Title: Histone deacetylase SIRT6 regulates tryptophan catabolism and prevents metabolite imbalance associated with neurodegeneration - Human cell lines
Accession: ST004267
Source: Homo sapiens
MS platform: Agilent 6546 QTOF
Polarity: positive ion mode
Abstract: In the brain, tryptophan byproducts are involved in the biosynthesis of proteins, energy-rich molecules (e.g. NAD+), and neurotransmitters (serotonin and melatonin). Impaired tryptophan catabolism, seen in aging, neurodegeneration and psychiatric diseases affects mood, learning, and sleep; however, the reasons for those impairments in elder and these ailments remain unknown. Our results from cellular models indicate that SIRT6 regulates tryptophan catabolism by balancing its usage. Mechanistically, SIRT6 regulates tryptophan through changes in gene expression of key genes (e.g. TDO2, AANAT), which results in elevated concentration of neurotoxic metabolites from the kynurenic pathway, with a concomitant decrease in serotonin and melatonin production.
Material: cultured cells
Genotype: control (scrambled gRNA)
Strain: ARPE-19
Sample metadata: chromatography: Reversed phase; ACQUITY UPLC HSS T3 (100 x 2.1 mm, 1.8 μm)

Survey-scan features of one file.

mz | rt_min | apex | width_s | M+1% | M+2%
297.089 | 8.62 | 2.5e4 | 5 | - | -
456.234 | 8.62 | 2.4e4 | 5 | - | -
246.021 | 8.62 | 2.2e4 | 5 | - | -
230.046 | 8.62 | 2.1e4 | 5 | - | -
542.308 | 8.62 | 1.9e4 | 5 | - | -
819.457 | 8.62 | 1.7e4 | 6 | - | -
377.045 | 8.64 | 1.6e5 | 6 | 23 | -
352.132 | 8.64 | 5.0e4 | 5 | - | -
393.018 | 8.64 | 4.8e4 | 5 | - | -
241.104 | 8.64 | 4.4e4 | 9 | - | -
173.117 | 8.64 | 3.3e4 | 5 | - | -
887.621 | 8.64 | 2.0e4 | 6 | - | -
852.317 | 8.64 | 1.8e4 | 5 | - | -
819.422 | 8.64 | 1.8e4 | 6 | - | -
852.237 | 8.64 | 1.8e4 | 6 | - | -
887.580 | 8.64 | 1.8e4 | 6 | - | -
464.237 | 8.66 | 7.4e4 | 5 | - | -
887.540 | 8.66 | 2.1e4 | 6 | - | -
751.135 | 8.66 | 2.0e4 | 8 | - | -
743.179 | 8.68 | 1.2e5 | 5 | - | -
160.042 | 8.68 | 1.2e5 | 6 | - | -
474.189 | 8.68 | 4.9e4 | 5 | - | -
913.022 | 8.68 | 4.8e4 | 8 | 34 | -
210.112 | 8.68 | 4.4e4 | 5 | - | -
353.379 | 8.68 | 4.1e4 | 6 | - | -
216.548 | 8.68 | 3.3e4 | 8 | - | -
457.015 | 8.68 | 2.8e4 | 6 | - | -
591.214 | 8.68 | 2.8e4 | 5 | - | -
353.398 | 8.68 | 2.2e4 | 5 | - | -
398.172 | 8.68 | 1.8e4 | 10 | - | -
357.087 | 8.70 | 1.5e5 | 5 | - | -
373.061 | 8.70 | 6.5e4 | 5 | - | -
749.187 | 8.70 | 4.7e4 | 6 | 36 | -
384.235 | 8.72 | 1.2e5 | 5 | - | -
397.080 | 8.72 | 6.7e4 | 9 | 19 | -
362.253 | 8.72 | 4.6e4 | 6 | - | -
258.110 | 8.72 | 3.2e4 | 25 | - | -
255.120 | 8.72 | 2.4e4 | 5 | - | -
269.136 | 8.72 | 2.0e4 | 9 | - | -
771.169 | 8.72 | 1.8e4 | 6 | - | -
